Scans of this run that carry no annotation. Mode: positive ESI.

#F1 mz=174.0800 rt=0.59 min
| m/z | rel. int. |
| ----- | ----- |
| 174.0812 | 999 |
| 149.9415 | 306 |
| 143.0801 | 282 |
| 119.9392 | 270 |
| 151.9375 | 259 |
| 155.9651 | 235 |

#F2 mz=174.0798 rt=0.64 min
| m/z | rel. int. |
| ----- | ----- |
| 149.9390 | 999 |
| 174.0770 | 863 |
| 149.9594 | 567 |
| 143.0807 | 545 |
| 144.9847 | 431 |

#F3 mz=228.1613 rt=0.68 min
| m/z | rel. int. |
| ----- | ----- |
| 228.1580 | 999 |
| 210.1468 | 317 |
| 204.9658 | 261 |
| 113.9642 | 166 |
| 133.0680 | 154 |
| 177.0085 | 129 |
| 142.9689 | 122 |
| 114.9666 | 107 |
| 179.0524 | 88 |
| 169.1416 | 85 |
| 124.9706 | 82 |
| 136.9480 | 60 |
| 189.0500 | 57 |

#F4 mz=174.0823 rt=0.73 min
| m/z | rel. int. |
| ----- | ----- |
| 129.1011 | 999 |
| 154.9426 | 999 |
| 128.9513 | 848 |
| 134.0106 | 848 |
| 172.0145 | 787 |
| 150.0124 | 575 |
| 149.9525 | 545 |
| 165.0053 | 515 |

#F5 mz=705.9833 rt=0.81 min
| m/z | rel. int. |
| ----- | ----- |
| 644.0077 | 999 |
| 705.9864 | 264 |
| 645.0168 | 114 |
| 602.0314 | 109 |
| 229.9201 | 81 |
| 287.9491 | 74 |
| 204.0861 | 64 |
| 606.8887 | 61 |
| 589.3795 | 58 |
| 521.9549 | 53 |
| 685.9846 | 53 |
| 265.9458 | 46 |
| 451.9328 | 46 |
| 471.1445 | 43 |

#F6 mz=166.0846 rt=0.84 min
| m/z | rel. int. |
| ----- | ----- |
| 120.0795 | 999 |
| 166.0866 | 426 |
| 125.9841 | 175 |
| 143.9967 | 137 |
| 102.9625 | 84 |
| 149.0580 | 65 |
| 162.0107 | 62 |
| 132.0994 | 57 |
| 122.0567 | 53 |

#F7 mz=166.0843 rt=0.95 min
| m/z | rel. int. |
| ----- | ----- |
| 120.0797 | 999 |
| 166.0878 | 312 |
| 84.9578 | 132 |
| 125.9865 | 63 |
| 143.9958 | 53 |

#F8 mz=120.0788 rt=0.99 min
| m/z | rel. int. |
| ----- | ----- |
| 120.0791 | 999 |
| 96.9927 | 106 |
| 103.0498 | 97 |
| 78.9848 | 92 |
| 93.0685 | 74 |
| 115.0046 | 53 |

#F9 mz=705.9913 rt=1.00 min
| m/z | rel. int. |
| ----- | ----- |
| 644.0084 | 999 |
| 705.9838 | 475 |
| 645.0008 | 162 |
| 579.9341 | 141 |
| 602.0266 | 127 |
| 500.0371 | 110 |
| 652.5516 | 103 |
| 477.8150 | 100 |
| 570.4110 | 100 |
| 470.0416 | 90 |
| 291.9442 | 86 |
| 387.1732 | 86 |
| 343.1626 | 79 |
| 476.9631 | 76 |

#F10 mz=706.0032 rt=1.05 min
| m/z | rel. int. |
| ----- | ----- |
| 644.0099 | 999 |
| 645.0086 | 178 |
| 84.9098 | 104 |
| 660.9346 | 76 |
| 227.1596 | 74 |
| 336.3246 | 74 |
| 602.0508 | 70 |
| 478.7526 | 65 |
| 641.9932 | 65 |
| 309.9437 | 63 |
| 603.0153 | 63 |
| 534.7344 | 61 |
| 373.9356 | 59 |
| 552.0325 | 52 |

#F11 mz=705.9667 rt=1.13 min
| m/z | rel. int. |
| ----- | ----- |
| 644.0121 | 999 |
| 602.0159 | 266 |
| 645.0101 | 181 |
| 686.9925 | 133 |
| 639.9655 | 118 |
| 611.0097 | 97 |
| 476.9662 | 94 |
| 582.2500 | 91 |
| 599.9639 | 85 |
| 118.9740 | 81 |
| 583.7540 | 78 |
| 665.9683 | 72 |
| 454.7715 | 69 |
| 465.8818 | 69 |

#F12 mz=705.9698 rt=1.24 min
| m/z | rel. int. |
| ----- | ----- |
| 644.0134 | 999 |
| 705.9779 | 607 |
| 645.0030 | 329 |
| 86.0977 | 110 |
| 202.9637 | 78 |
| 620.6890 | 78 |
| 540.0115 | 75 |
| 644.6109 | 72 |
| 298.8561 | 69 |
| 206.9607 | 66 |
| 285.9540 | 66 |
| 371.9829 | 66 |
| 595.6396 | 60 |
| 362.8435 | 56 |

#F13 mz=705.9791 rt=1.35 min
| m/z | rel. int. |
| ----- | ----- |
| 644.0152 | 999 |
| 705.9738 | 250 |
| 602.0258 | 191 |
| 645.0474 | 108 |
| 88.1110 | 80 |
| 383.8676 | 66 |
| 539.1424 | 66 |
| 494.0082 | 61 |
| 237.1192 | 59 |
| 296.9375 | 59 |
| 621.7261 | 57 |
| 622.0746 | 57 |
| 432.7211 | 54 |
| 644.9951 | 54 |

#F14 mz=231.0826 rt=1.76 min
| m/z | rel. int. |
| ----- | ----- |
| 231.0826 | 999 |
| 164.9792 | 126 |
| 196.1269 | 76 |
| 169.9544 | 55 |
| 184.1336 | 50 |
| 207.9632 | 48 |
| 197.1568 | 38 |

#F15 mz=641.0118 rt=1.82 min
| m/z | rel. int. |
| ----- | ----- |
| 641.0033 | 999 |
| 97.0292 | 514 |
| 329.9573 | 397 |
| 125.9394 | 382 |
| 262.0680 | 323 |
| 263.8601 | 323 |
| 337.2031 | 323 |
| 270.9782 | 309 |
| 362.8361 | 309 |
| 470.9398 | 309 |
| 547.1275 | 294 |
| 540.0024 | 279 |
| 561.9521 | 279 |
| 638.0493 | 264 |

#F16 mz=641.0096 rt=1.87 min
| m/z | rel. int. |
| ----- | ----- |
| 641.0070 | 999 |
| 602.0256 | 542 |
| 540.0204 | 436 |
| 444.0926 | 425 |
| 397.9331 | 383 |
| 519.4437 | 361 |
| 339.3449 | 340 |
| 307.9957 | 276 |
| 308.9323 | 276 |
| 422.2003 | 276 |
| 479.0872 | 255 |
| 290.9699 | 244 |
| 455.9991 | 244 |
| 270.9121 | 234 |

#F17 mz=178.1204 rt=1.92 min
| m/z | rel. int. |
| ----- | ----- |
| 178.1222 | 999 |
| 119.0476 | 327 |
| 91.0524 | 50 |
| 97.9959 | 47 |
| 120.0471 | 34 |
| 101.0050 | 33 |
| 136.9332 | 33 |
| 158.9673 | 33 |
| 134.0916 | 28 |

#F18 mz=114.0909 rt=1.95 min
| m/z | rel. int. |
| ----- | ----- |
| 114.0896 | 999 |
| 90.9468 | 359 |
| 98.9755 | 73 |

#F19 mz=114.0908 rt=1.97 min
| m/z | rel. int. |
| ----- | ----- |
| 114.0896 | 999 |
| 90.9455 | 269 |
| 100.0261 | 75 |
| 100.9425 | 58 |
| 79.0513 | 55 |

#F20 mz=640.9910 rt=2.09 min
| m/z | rel. int. |
| ----- | ----- |
| 602.0273 | 999 |
| 394.9562 | 584 |
| 420.9885 | 476 |
| 512.8203 | 461 |
| 222.9967 | 446 |
| 303.9777 | 400 |
| 246.9801 | 369 |
| 303.0876 | 369 |
| 457.0800 | 369 |
| 617.9537 | 353 |
| 554.8299 | 338 |
| 311.9909 | 323 |
| 301.0733 | 307 |
| 322.1436 | 307 |

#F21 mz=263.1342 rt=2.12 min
| m/z | rel. int. |
| ----- | ----- |
| 261.1291 | 999 |
| 263.1334 | 215 |
| 159.0204 | 93 |
| 216.0326 | 85 |
| 177.9554 | 80 |
| 125.0229 | 67 |
| 196.0276 | 65 |
| 159.1017 | 60 |
| 131.0487 | 54 |
| 212.9871 | 49 |

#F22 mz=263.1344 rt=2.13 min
| m/z | rel. int. |
| ----- | ----- |
| 261.1312 | 999 |
| 244.9370 | 79 |
| 261.0836 | 76 |
| 80.9452 | 51 |
| 83.0501 | 50 |
| 105.0309 | 43 |
| 238.9467 | 40 |

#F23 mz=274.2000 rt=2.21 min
| m/z | rel. int. |
| ----- | ----- |
| 274.1999 | 999 |
| 256.1877 | 175 |
| 195.0041 | 119 |
| 185.1030 | 100 |
| 196.0948 | 75 |
| 196.1676 | 75 |
| 202.0919 | 69 |
| 214.1862 | 66 |
| 221.1768 | 56 |
| 244.9662 | 56 |
| 238.1779 | 53 |

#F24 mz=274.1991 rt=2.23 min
| m/z | rel. int. |
| ----- | ----- |
| 274.2018 | 999 |
| 256.1962 | 124 |
| 257.1043 | 109 |
| 206.9935 | 100 |
| 239.0752 | 89 |
| 212.1971 | 83 |
| 200.1096 | 74 |
| 80.0239 | 68 |
| 203.1316 | 68 |
| 214.1580 | 68 |
| 238.9214 | 65 |
| 121.1014 | 62 |
| 210.8749 | 62 |
| 257.2141 | 62 |

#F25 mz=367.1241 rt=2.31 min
| m/z | rel. int. |
| ----- | ----- |
| 321.1222 | 999 |
| 277.0916 | 153 |
| 250.0134 | 105 |
| 308.1428 | 96 |
| 365.1576 | 96 |
| 275.0749 | 87 |
| 349.1595 | 84 |
| 198.9884 | 81 |
| 251.0792 | 78 |
| 259.1271 | 78 |
| 324.9744 | 78 |
| 195.9998 | 75 |
| 365.1344 | 72 |
| 341.2230 | 69 |

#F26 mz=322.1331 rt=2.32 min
| m/z | rel. int. |
| ----- | ----- |
| 320.1417 | 999 |
| 186.0816 | 97 |
| 196.1227 | 97 |
| 193.0667 | 94 |
| 319.1311 | 81 |
| 295.1221 | 78 |
| 150.0158 | 71 |
| 261.1274 | 71 |
| 303.1350 | 71 |
| 94.0724 | 68 |
| 262.1321 | 68 |
| 243.0508 | 52 |

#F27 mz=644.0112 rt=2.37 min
| m/z | rel. int. |
| ----- | ----- |
| 644.0129 | 999 |
| 640.9999 | 208 |
| 579.9416 | 139 |
| 602.0190 | 103 |
| 518.0111 | 92 |
| 457.7355 | 79 |
| 279.9802 | 69 |
| 554.4922 | 66 |
| 640.1633 | 62 |
| 246.9816 | 60 |
| 410.9809 | 60 |
| 463.0682 | 60 |
| 189.9578 | 58 |
| 409.2477 | 56 |

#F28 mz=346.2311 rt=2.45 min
| m/z | rel. int. |
| ----- | ----- |
| 327.1996 | 999 |
| 89.0590 | 494 |
| 133.0852 | 401 |
| 328.2058 | 352 |
| 177.1101 | 174 |
| 344.2285 | 147 |
| 134.0913 | 54 |
| 221.1374 | 46 |
| 329.2057 | 45 |
| 178.1143 | 42 |

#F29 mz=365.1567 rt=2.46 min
| m/z | rel. int. |
| ----- | ----- |
| 363.1608 | 999 |
| 365.1549 | 326 |
| 305.1559 | 140 |

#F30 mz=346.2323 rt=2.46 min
| m/z | rel. int. |
| ----- | ----- |
| 327.1997 | 999 |
| 89.0590 | 518 |
| 133.0856 | 410 |
| 328.2038 | 288 |
| 177.1131 | 186 |
| 134.0880 | 79 |
| 344.2279 | 48 |
| 329.2082 | 44 |

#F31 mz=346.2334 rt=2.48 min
| m/z | rel. int. |
| ----- | ----- |
| 327.2009 | 999 |
| 89.0585 | 527 |
| 133.0840 | 526 |
| 328.2023 | 278 |
| 177.1115 | 253 |
| 329.2074 | 110 |
| 344.2267 | 75 |
| 134.0889 | 59 |
| 239.1438 | 55 |
| 178.1132 | 54 |
| 87.0441 | 50 |
| 221.1356 | 41 |

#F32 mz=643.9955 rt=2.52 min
| m/z | rel. int. |
| ----- | ----- |
| 641.0100 | 999 |
| 602.0408 | 300 |
| 336.9878 | 280 |
| 642.3542 | 260 |
| 512.7510 | 246 |
| 289.9509 | 213 |
| 142.0152 | 193 |
| 541.0034 | 193 |
| 542.0056 | 193 |
| 80.0440 | 187 |
| 289.0774 | 187 |
| 430.2635 | 187 |
| 324.8091 | 173 |
| 519.9993 | 173 |

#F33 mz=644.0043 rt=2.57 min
| m/z | rel. int. |
| ----- | ----- |
| 644.0081 | 999 |
| 641.0011 | 237 |
| 419.2874 | 105 |
| 602.0149 | 75 |
| 244.1310 | 69 |
| 477.1961 | 69 |
| 207.0906 | 61 |
| 352.0953 | 61 |
| 459.1288 | 59 |
| 284.8665 | 57 |
| 561.9634 | 57 |
| 305.0802 | 51 |
| 567.1568 | 51 |
| 628.0560 | 51 |

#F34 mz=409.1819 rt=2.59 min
| m/z | rel. int. |
| ----- | ----- |
| 409.1848 | 999 |
| 407.1878 | 829 |
| 363.1669 | 130 |
| 391.2575 | 113 |
| 149.1174 | 93 |
| 277.0903 | 91 |
| 200.0662 | 82 |
| 152.9760 | 68 |
| 309.0673 | 65 |
| 404.3028 | 59 |
| 283.1010 | 54 |
| 265.0581 | 51 |
| 351.1931 | 51 |
| 401.2729 | 45 |

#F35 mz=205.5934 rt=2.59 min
| m/z | rel. int. |
| ----- | ----- |
| 183.0791 | 999 |
| 161.0622 | 646 |
| 139.0527 | 433 |
| 163.0248 | 396 |
| 184.0826 | 184 |
| 159.0559 | 169 |
| 164.9677 | 169 |
| 181.0333 | 169 |
| 125.0359 | 162 |
| 170.9523 | 162 |
| 119.0871 | 147 |
| 158.1567 | 125 |
| 100.9933 | 117 |

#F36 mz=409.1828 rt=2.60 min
| m/z | rel. int. |
| ----- | ----- |
| 407.1865 | 999 |
| 409.1844 | 379 |
| 349.1885 | 145 |

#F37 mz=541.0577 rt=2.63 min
| m/z | rel. int. |
| ----- | ----- |
| 271.0305 | 999 |
| 156.0115 | 404 |
| 272.0328 | 146 |
| 273.0291 | 130 |

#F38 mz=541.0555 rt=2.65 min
| m/z | rel. int. |
| ----- | ----- |
| 271.0298 | 999 |
| 156.0103 | 480 |
| 272.0326 | 114 |
| 273.0267 | 78 |

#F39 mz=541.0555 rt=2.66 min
| m/z | rel. int. |
| ----- | ----- |
| 271.0302 | 999 |
| 156.0106 | 659 |
| 272.0327 | 115 |
| 273.0229 | 68 |
| 157.0110 | 50 |
| 158.0089 | 41 |

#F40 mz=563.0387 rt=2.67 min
| m/z | rel. int. |
| ----- | ----- |
| 293.0154 | 999 |
| 295.0057 | 257 |
| 294.0049 | 127 |
| 294.2167 | 75 |
| 497.2399 | 60 |
| 213.0410 | 48 |
| 292.9150 | 48 |
| 547.2579 | 47 |
| 157.0450 | 45 |
| 327.0532 | 43 |
| 308.9884 | 42 |
| 159.1075 | 40 |
| 308.2582 | 40 |
| 345.0065 | 40 |

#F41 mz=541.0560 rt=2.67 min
| m/z | rel. int. |
| ----- | ----- |
| 271.0306 | 999 |
| 156.0094 | 485 |
| 272.0356 | 208 |
| 273.0291 | 74 |
| 496.0912 | 62 |
| 270.9784 | 49 |
| 476.1982 | 46 |
| 237.1080 | 42 |
| 269.1369 | 42 |

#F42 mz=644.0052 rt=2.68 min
| m/z | rel. int. |
| ----- | ----- |
| 644.0078 | 999 |
| 641.0073 | 148 |
| 641.2419 | 112 |
| 631.2505 | 102 |
| 642.2477 | 102 |
| 605.5660 | 98 |
| 265.0859 | 91 |
| 549.3137 | 83 |
| 517.9323 | 81 |
| 308.9840 | 72 |
| 371.9717 | 67 |
| 390.9337 | 67 |
| 422.8228 | 67 |
| 499.1561 | 67 |

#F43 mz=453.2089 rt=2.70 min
| m/z | rel. int. |
| ----- | ----- |
| 453.2064 | 999 |
| 451.2185 | 900 |
| 450.4513 | 99 |
| 451.1655 | 90 |
| 193.0803 | 85 |
| 273.2398 | 79 |
| 196.0943 | 74 |
| 199.0381 | 68 |
| 351.0415 | 68 |
| 416.6788 | 68 |
| 363.1911 | 63 |
| 407.1774 | 63 |
| 437.2057 | 63 |
| 232.8904 | 60 |

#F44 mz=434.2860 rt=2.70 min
| m/z | rel. int. |
| ----- | ----- |
| 415.2533 | 999 |
| 133.0848 | 443 |
| 89.0586 | 361 |
| 432.2799 | 327 |
| 416.2594 | 210 |
| 177.1114 | 139 |
| 221.1350 | 70 |
| 417.2564 | 43 |

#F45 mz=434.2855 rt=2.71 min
| m/z | rel. int. |
| ----- | ----- |
| 415.2543 | 999 |
| 133.0846 | 335 |
| 432.2795 | 319 |
| 89.0592 | 301 |
| 416.2574 | 211 |
| 177.1112 | 162 |
| 417.2604 | 53 |
| 221.1366 | 48 |

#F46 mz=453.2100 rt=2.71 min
| m/z | rel. int. |
| ----- | ----- |
| 451.2114 | 999 |
| 453.2110 | 890 |
| 393.2119 | 167 |
| 239.0294 | 74 |
| 339.2120 | 73 |
| 204.1274 | 58 |
| 402.9353 | 58 |
| 129.1042 | 53 |
| 269.0251 | 53 |
| 229.2482 | 50 |
| 256.0921 | 50 |
| 199.0627 | 46 |
| 393.1690 | 46 |
| 228.0272 | 41 |

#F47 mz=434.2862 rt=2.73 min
| m/z | rel. int. |
| ----- | ----- |
| 415.2529 | 999 |
| 133.0852 | 362 |
| 89.0588 | 277 |
| 432.2800 | 254 |
| 416.2567 | 233 |
| 177.1103 | 168 |
| 417.2564 | 54 |
| 221.1374 | 53 |
| 371.2249 | 44 |

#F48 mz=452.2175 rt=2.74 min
| m/z | rel. int. |
| ----- | ----- |
| 452.2205 | 999 |
| 393.2099 | 411 |
| 394.2128 | 79 |
| 309.2699 | 44 |
| 436.2169 | 39 |
| 360.8786 | 37 |
| 449.1551 | 35 |
| 409.0405 | 33 |
| 128.0825 | 31 |
| 231.0822 | 30 |
| 397.6705 | 30 |
| 433.0705 | 30 |
| 347.1125 | 28 |
| 340.1793 | 27 |

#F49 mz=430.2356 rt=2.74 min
| m/z | rel. int. |
| ----- | ----- |
| 415.2535 | 999 |
| 89.0583 | 533 |
| 133.0851 | 519 |
| 177.1102 | 176 |
| 103.0386 | 174 |
| 416.2568 | 139 |
| 221.1352 | 62 |

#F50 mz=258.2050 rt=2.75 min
| m/z | rel. int. |
| ----- | ----- |
| 258.2039 | 999 |
| 240.1959 | 731 |
| 222.1816 | 225 |
| 158.1178 | 75 |
| 211.1416 | 75 |
| 232.0166 | 66 |
| 242.1339 | 64 |
| 81.0684 | 55 |
| 164.9411 | 52 |
| 218.8673 | 48 |

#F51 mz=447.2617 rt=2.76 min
| m/z | rel. int. |
| ----- | ----- |
| 429.2315 | 999 |
| 103.0379 | 544 |
| 89.0582 | 442 |
| 430.2362 | 405 |
| 147.0642 | 269 |
| 133.0844 | 252 |
| 177.1090 | 215 |
| 235.1131 | 148 |
| 87.0423 | 146 |
| 119.0678 | 121 |
| 383.2226 | 115 |
| 295.1794 | 100 |
| 393.2092 | 85 |
| 259.0116 | 75 |

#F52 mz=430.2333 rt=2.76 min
| m/z | rel. int. |
| ----- | ----- |
| 415.2582 | 999 |
| 133.0836 | 664 |
| 177.1120 | 441 |
| 89.0607 | 297 |
| 103.0426 | 150 |
| 221.1393 | 150 |
| 175.0955 | 141 |
| 327.2014 | 132 |
| 416.2597 | 126 |
| 193.0540 | 106 |
| 131.0675 | 100 |
| 136.0587 | 100 |
| 220.0973 | 94 |
| 281.1477 | 91 |

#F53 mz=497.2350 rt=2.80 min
| m/z | rel. int. |
| ----- | ----- |
| 497.2341 | 999 |
| 495.2357 | 515 |
| 329.8993 | 113 |
| 309.0405 | 110 |
| 478.9541 | 107 |
| 451.2020 | 101 |
| 375.1714 | 88 |
| 197.0765 | 82 |
| 416.0498 | 79 |
| 447.8124 | 79 |
| 107.0823 | 75 |
| 131.0917 | 75 |
| 295.7744 | 75 |
| 453.2160 | 75 |

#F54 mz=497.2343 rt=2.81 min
| m/z | rel. int. |
| ----- | ----- |
| 497.2342 | 999 |
| 495.2407 | 601 |
| 189.1619 | 87 |
| 179.0699 | 65 |
| 410.0513 | 60 |
| 258.9401 | 51 |
| 328.8450 | 51 |
| 439.8259 | 51 |
| 173.1342 | 50 |
| 286.0910 | 50 |
| 130.0923 | 48 |
| 196.0247 | 43 |
| 299.0637 | 41 |
| 228.1936 | 39 |

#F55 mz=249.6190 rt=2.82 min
| m/z | rel. int. |
| ----- | ----- |
| 227.1020 | 999 |
| 205.0947 | 771 |
| 163.0314 | 554 |
| 201.0463 | 478 |
| 189.0390 | 467 |
| 161.0586 | 369 |
| 124.0415 | 337 |
| 183.0843 | 337 |
| 231.0533 | 326 |
| 228.1104 | 282 |
| 190.0418 | 271 |
| 130.9053 | 261 |
| 145.0174 | 250 |
| 135.1145 | 239 |

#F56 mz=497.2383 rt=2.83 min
| m/z | rel. int. |
| ----- | ----- |
| 495.2395 | 999 |
| 497.2351 | 421 |
| 437.2379 | 160 |

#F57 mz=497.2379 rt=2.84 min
| m/z | rel. int. |
| ----- | ----- |
| 495.2401 | 999 |
| 497.2365 | 116 |
| 437.2327 | 95 |

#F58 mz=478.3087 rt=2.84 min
| m/z | rel. int. |
| ----- | ----- |
| 459.2795 | 999 |
| 476.3086 | 499 |
| 133.0844 | 388 |
| 89.0598 | 379 |
| 460.2810 | 218 |
| 177.1127 | 194 |
| 221.1396 | 71 |
| 134.0876 | 49 |
| 265.1664 | 47 |

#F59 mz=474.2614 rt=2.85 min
| m/z | rel. int. |
| ----- | ----- |
| 459.2786 | 999 |
| 89.0582 | 538 |
| 133.0842 | 464 |
| 177.1120 | 188 |
| 460.2807 | 116 |
| 221.1399 | 77 |
| 87.0434 | 59 |

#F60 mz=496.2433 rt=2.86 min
| m/z | rel. int. |
| ----- | ----- |
| 496.2454 | 999 |
| 437.2311 | 499 |
| 438.2435 | 61 |
| 269.1037 | 39 |
| 345.0818 | 38 |
| 315.2561 | 37 |
| 436.1550 | 34 |
| 167.9370 | 33 |
| 212.1347 | 33 |
| 199.0747 | 32 |
| 307.0036 | 32 |
| 356.1318 | 32 |
| 433.0645 | 32 |
| 479.2503 | 32 |

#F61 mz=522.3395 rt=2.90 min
| m/z | rel. int. |
| ----- | ----- |
| 503.3055 | 999 |
| 520.3326 | 917 |
| 89.0589 | 445 |
| 133.0850 | 427 |
| 177.1106 | 248 |
| 504.3109 | 206 |
| 505.3092 | 62 |
| 221.1357 | 51 |
| 87.0430 | 49 |
| 134.0898 | 45 |
| 459.2788 | 41 |
| 265.1652 | 41 |

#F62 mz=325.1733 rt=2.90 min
| m/z | rel. int. |
| ----- | ----- |
| 182.0795 | 999 |
| 164.0695 | 823 |
| 136.0742 | 266 |
| 126.0963 | 192 |
| 183.0820 | 167 |
| 182.0553 | 162 |
| 208.0390 | 104 |
| 322.1225 | 85 |
| 157.0757 | 82 |
| 295.9673 | 82 |
| 271.1586 | 80 |
| 283.0446 | 71 |
| 295.0368 | 71 |
| 119.0837 | 69 |

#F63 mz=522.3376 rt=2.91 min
| m/z | rel. int. |
| ----- | ----- |
| 503.3062 | 999 |
| 520.3325 | 918 |
| 133.0856 | 529 |
| 89.0592 | 452 |
| 504.3091 | 218 |
| 177.1106 | 150 |
| 505.3158 | 55 |
| 522.3403 | 54 |
| 221.1357 | 51 |
| 459.2853 | 50 |

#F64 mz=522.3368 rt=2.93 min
| m/z | rel. int. |
| ----- | ----- |
| 503.3069 | 999 |
| 520.3319 | 918 |
| 89.0592 | 675 |
| 133.0847 | 533 |
| 177.1122 | 221 |
| 504.3090 | 166 |
| 522.3358 | 67 |
| 134.0873 | 60 |
| 221.1387 | 46 |
| 175.0957 | 45 |
| 505.3167 | 43 |
| 87.0421 | 41 |
| 265.1657 | 41 |

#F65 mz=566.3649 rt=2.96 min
| m/z | rel. int. |
| ----- | ----- |
| 564.3589 | 999 |
| 547.3311 | 604 |
| 89.0590 | 433 |
| 133.0846 | 420 |
| 548.3383 | 139 |
| 177.1108 | 108 |
| 566.3680 | 76 |
| 221.1345 | 47 |
| 90.0619 | 43 |

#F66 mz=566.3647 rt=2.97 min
| m/z | rel. int. |
| ----- | ----- |
| 564.3580 | 999 |
| 547.3322 | 687 |
| 133.0849 | 321 |
| 89.0586 | 260 |
| 548.3365 | 182 |
| 177.1116 | 102 |
| 566.3619 | 59 |
| 221.1370 | 58 |

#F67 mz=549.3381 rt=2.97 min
| m/z | rel. int. |
| ----- | ----- |
| 133.0846 | 999 |
| 547.3307 | 941 |
| 89.0592 | 843 |
| 177.1107 | 431 |
| 221.1397 | 94 |
| 90.0630 | 65 |
| 309.1906 | 61 |
| 265.1653 | 60 |
| 131.0698 | 58 |
| 175.0942 | 55 |
| 283.1741 | 51 |
| 415.2523 | 49 |
| 87.0425 | 46 |
| 503.3045 | 45 |

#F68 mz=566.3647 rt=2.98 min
| m/z | rel. int. |
| ----- | ----- |
| 564.3590 | 999 |
| 547.3306 | 641 |
| 133.0849 | 322 |
| 89.0586 | 258 |
| 548.3349 | 171 |
| 177.1118 | 137 |
| 566.3674 | 46 |

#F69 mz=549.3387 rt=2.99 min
| m/z | rel. int. |
| ----- | ----- |
| 133.0849 | 999 |
| 547.3340 | 799 |
| 89.0587 | 634 |
| 177.1110 | 443 |
| 221.1367 | 133 |
| 309.1915 | 124 |
| 547.2749 | 63 |
| 265.1645 | 60 |
| 371.2280 | 55 |
| 327.1996 | 46 |
| 87.0452 | 46 |
| 134.0892 | 45 |
| 549.3430 | 41 |
| 131.0707 | 40 |

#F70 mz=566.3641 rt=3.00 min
| m/z | rel. int. |
| ----- | ----- |
| 564.3585 | 999 |
| 547.3310 | 640 |
| 89.0587 | 439 |
| 133.0847 | 363 |
| 548.3314 | 163 |
| 177.1096 | 100 |
| 566.3636 | 79 |
| 131.0701 | 42 |
| 221.1367 | 40 |

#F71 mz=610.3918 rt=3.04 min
| m/z | rel. int. |
| ----- | ----- |
| 608.3860 | 999 |
| 591.3583 | 435 |
| 133.0852 | 208 |
| 89.0591 | 208 |
| 592.3628 | 134 |
| 177.1093 | 109 |
| 610.3889 | 73 |

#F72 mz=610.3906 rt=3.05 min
| m/z | rel. int. |
| ----- | ----- |
| 608.3856 | 999 |
| 591.3578 | 439 |
| 133.0854 | 217 |
| 89.0592 | 167 |
| 592.3602 | 106 |
| 177.1126 | 82 |
| 610.3901 | 67 |

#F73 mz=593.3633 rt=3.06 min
| m/z | rel. int. |
| ----- | ----- |
| 591.3611 | 999 |
| 133.0849 | 901 |
| 89.0586 | 659 |
| 177.1122 | 423 |
| 131.0691 | 157 |
| 221.1363 | 140 |
| 265.1601 | 74 |
| 87.0421 | 71 |
| 134.0903 | 62 |
| 593.3632 | 58 |
| 309.1991 | 54 |
| 327.2044 | 53 |
| 353.2210 | 49 |
| 90.0621 | 45 |

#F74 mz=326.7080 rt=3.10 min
| m/z | rel. int. |
| ----- | ----- |
| 182.0820 | 999 |
| 164.0721 | 667 |
| 133.0854 | 305 |
| 165.0732 | 276 |
| 136.0748 | 228 |
| 144.0748 | 177 |
| 89.0591 | 150 |
| 296.6790 | 118 |
| 166.9160 | 115 |
| 177.1064 | 112 |
| 318.1858 | 112 |
| 183.0811 | 104 |
| 190.1265 | 102 |
| 137.0789 | 94 |

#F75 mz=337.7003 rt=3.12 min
| m/z | rel. int. |
| ----- | ----- |
| 133.0842 | 999 |
| 89.0590 | 890 |
| 166.0907 | 868 |
| 144.0765 | 712 |
| 329.1888 | 541 |
| 329.6774 | 305 |
| 277.0905 | 227 |
| 177.1102 | 223 |
| 315.6581 | 214 |
| 188.1011 | 209 |
| 307.1763 | 196 |
| 151.1078 | 188 |
| 233.0730 | 179 |
| 84.0892 | 175 |

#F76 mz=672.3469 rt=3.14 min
| m/z | rel. int. |
| ----- | ----- |
| 672.3462 | 999 |
| 613.3335 | 595 |
| 352.9413 | 187 |
| 431.2063 | 156 |
| 223.0165 | 152 |
| 294.9348 | 152 |
| 305.1496 | 152 |
| 325.2006 | 139 |
| 355.1989 | 139 |
| 585.9090 | 139 |
| 149.0625 | 122 |
| 614.3296 | 117 |
| 332.1633 | 113 |
| 417.1844 | 113 |

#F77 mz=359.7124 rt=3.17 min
| m/z | rel. int. |
| ----- | ----- |
| 89.0586 | 999 |
| 133.0852 | 663 |
| 188.1028 | 521 |
| 144.0790 | 437 |
| 210.1166 | 369 |
| 166.0914 | 368 |
| 177.1113 | 364 |
| 351.1955 | 247 |
| 217.1047 | 197 |
| 232.1333 | 133 |
| 175.0941 | 115 |
| 90.0613 | 113 |
| 240.1097 | 104 |
| 265.1631 | 93 |

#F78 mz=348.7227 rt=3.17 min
| m/z | rel. int. |
| ----- | ----- |
| 89.0590 | 999 |
| 177.1122 | 518 |
| 133.0856 | 511 |
| 166.0917 | 202 |
| 221.1381 | 189 |
| 340.2096 | 172 |
| 146.0935 | 127 |
| 102.0663 | 116 |
| 144.0766 | 107 |
| 80.0534 | 105 |
| 212.1367 | 103 |
| 134.0851 | 101 |
| 347.1601 | 86 |
| 247.9428 | 84 |

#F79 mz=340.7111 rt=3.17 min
| m/z | rel. int. |
| ----- | ----- |
| 89.0584 | 999 |
| 133.0856 | 766 |
| 177.1108 | 400 |
| 155.0984 | 181 |
| 80.0552 | 167 |
| 102.0662 | 151 |
| 87.0464 | 110 |
| 124.0812 | 98 |
| 146.0927 | 57 |
| 173.0807 | 48 |
| 243.1374 | 45 |
| 238.9927 | 44 |
| 235.8723 | 40 |

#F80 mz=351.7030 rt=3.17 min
| m/z | rel. int. |
| ----- | ----- |
| 133.0844 | 999 |
| 166.0890 | 667 |
| 89.0583 | 632 |
| 144.0757 | 522 |
| 177.1119 | 390 |
| 210.1159 | 303 |
| 227.2022 | 187 |
| 188.1013 | 184 |
| 176.9322 | 174 |
| 221.1325 | 164 |
| 328.7036 | 142 |
| 276.1576 | 113 |
| 131.0728 | 103 |
| 200.1228 | 97 |

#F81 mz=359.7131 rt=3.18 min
| m/z | rel. int. |
| ----- | ----- |
| 89.0597 | 999 |
| 133.0843 | 977 |
| 351.2008 | 702 |
| 166.0900 | 664 |
| 188.1013 | 578 |
| 177.1094 | 407 |
| 144.0754 | 355 |
| 221.1382 | 306 |
| 210.1144 | 290 |
| 134.0884 | 203 |
| 80.0551 | 131 |
| 232.1270 | 126 |
| 163.0220 | 122 |
| 251.0825 | 119 |

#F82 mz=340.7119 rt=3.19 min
| m/z | rel. int. |
| ----- | ----- |
| 89.0594 | 999 |
| 133.0840 | 696 |
| 177.1105 | 559 |
| 124.0802 | 403 |
| 155.0981 | 282 |
| 80.0541 | 173 |
| 221.1322 | 164 |
| 146.0922 | 122 |
| 102.0665 | 109 |
| 230.1476 | 85 |
| 164.1047 | 81 |
| 111.0729 | 70 |
| 248.1740 | 56 |
| 268.9170 | 53 |

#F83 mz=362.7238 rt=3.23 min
| m/z | rel. int. |
| ----- | ----- |
| 133.0857 | 999 |
| 89.0589 | 591 |
| 177.1101 | 509 |
| 102.0666 | 284 |
| 124.0780 | 206 |
| 155.0986 | 194 |
| 221.1327 | 131 |
| 87.0421 | 125 |
| 111.0745 | 79 |
| 212.1425 | 64 |
| 247.9265 | 64 |
| 168.1041 | 62 |
| 199.1273 | 59 |
| 164.1050 | 53 |

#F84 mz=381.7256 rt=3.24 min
| m/z | rel. int. |
| ----- | ----- |
| 89.0593 | 999 |
| 144.0769 | 882 |
| 133.0839 | 604 |
| 373.2109 | 386 |
| 177.1097 | 376 |
| 166.0894 | 371 |
| 188.1018 | 256 |
| 210.1169 | 209 |
| 175.0934 | 191 |
| 155.0989 | 130 |
| 232.1204 | 125 |
| 362.7315 | 118 |
| 134.0853 | 106 |
| 221.1362 | 101 |

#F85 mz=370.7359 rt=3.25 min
| m/z | rel. int. |
| ----- | ----- |
| 89.0592 | 999 |
| 133.0841 | 783 |
| 177.1115 | 647 |
| 221.1380 | 469 |
| 199.1241 | 410 |
| 124.0797 | 164 |
| 155.0988 | 164 |
| 243.1516 | 148 |
| 166.0903 | 144 |
| 265.1564 | 125 |
| 87.0423 | 124 |
| 102.0659 | 123 |
| 134.0927 | 107 |
| 122.0637 | 94 |

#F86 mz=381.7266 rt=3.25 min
| m/z | rel. int. |
| ----- | ----- |
| 89.0583 | 999 |
| 188.1020 | 709 |
| 177.1141 | 683 |
| 373.2141 | 673 |
| 210.1145 | 532 |
| 133.0861 | 475 |
| 155.0957 | 324 |
| 166.0909 | 231 |
| 232.1249 | 226 |
| 87.0386 | 182 |
| 362.7196 | 177 |
| 261.1274 | 162 |
| 225.0589 | 136 |
| 131.0679 | 131 |

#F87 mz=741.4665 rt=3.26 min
| m/z | rel. int. |
| ----- | ----- |
| 89.0594 | 999 |
| 177.1100 | 653 |
| 741.4734 | 551 |
| 133.0842 | 496 |
| 723.4316 | 285 |
| 551.2167 | 135 |
| 309.1820 | 113 |
| 131.0888 | 100 |
| 725.4501 | 98 |
| 221.1457 | 95 |
| 674.5093 | 90 |
| 724.4511 | 90 |
| 436.0742 | 83 |
| 134.0943 | 78 |

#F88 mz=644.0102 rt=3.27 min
| m/z | rel. int. |
| ----- | ----- |
| 644.0067 | 999 |
| 602.0180 | 150 |
| 454.7825 | 122 |
| 415.0269 | 119 |
| 179.1207 | 100 |
| 507.2378 | 100 |
| 233.1491 | 94 |
| 564.6240 | 87 |
| 641.4944 | 87 |
| 603.3116 | 81 |
| 338.3610 | 78 |
| 162.9747 | 75 |
| 378.1586 | 75 |
| 591.5273 | 75 |

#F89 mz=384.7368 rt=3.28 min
| m/z | rel. int. |
| ----- | ----- |
| 89.0582 | 999 |
| 133.0834 | 858 |
| 177.1123 | 461 |
| 124.0802 | 279 |
| 80.0539 | 250 |
| 155.0956 | 191 |
| 102.0674 | 177 |
| 221.1382 | 170 |
| 199.1256 | 130 |
| 135.0913 | 85 |
| 103.0369 | 73 |
| 90.0620 | 72 |
| 134.0892 | 70 |
| 222.1417 | 70 |

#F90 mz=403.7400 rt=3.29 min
| m/z | rel. int. |
| ----- | ----- |
| 89.0585 | 999 |
| 133.0844 | 724 |
| 177.1113 | 549 |
| 188.1047 | 450 |
| 395.2293 | 358 |
| 210.1168 | 344 |
| 166.0905 | 340 |
| 395.7257 | 234 |
| 384.2352 | 229 |
| 232.1296 | 222 |
| 254.1428 | 206 |
| 221.1411 | 179 |
| 384.7451 | 176 |
| 144.0771 | 147 |

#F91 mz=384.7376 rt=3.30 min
| m/z | rel. int. |
| ----- | ----- |
| 133.0858 | 999 |
| 89.0587 | 919 |
| 155.0983 | 509 |
| 177.1111 | 400 |
| 102.0660 | 260 |
| 199.1253 | 206 |
| 80.0542 | 116 |
| 87.0419 | 112 |
| 124.0777 | 92 |
| 90.0596 | 75 |
| 134.0901 | 71 |
| 117.0895 | 70 |
| 131.0701 | 70 |
| 164.1021 | 67 |

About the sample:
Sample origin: Homo sapiens
MS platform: maXis
Study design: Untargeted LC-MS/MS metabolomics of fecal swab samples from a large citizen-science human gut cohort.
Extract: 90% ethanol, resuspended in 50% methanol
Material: feces
Clinical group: healthy
Dataset: AmericanGut3K dataset
MassIVE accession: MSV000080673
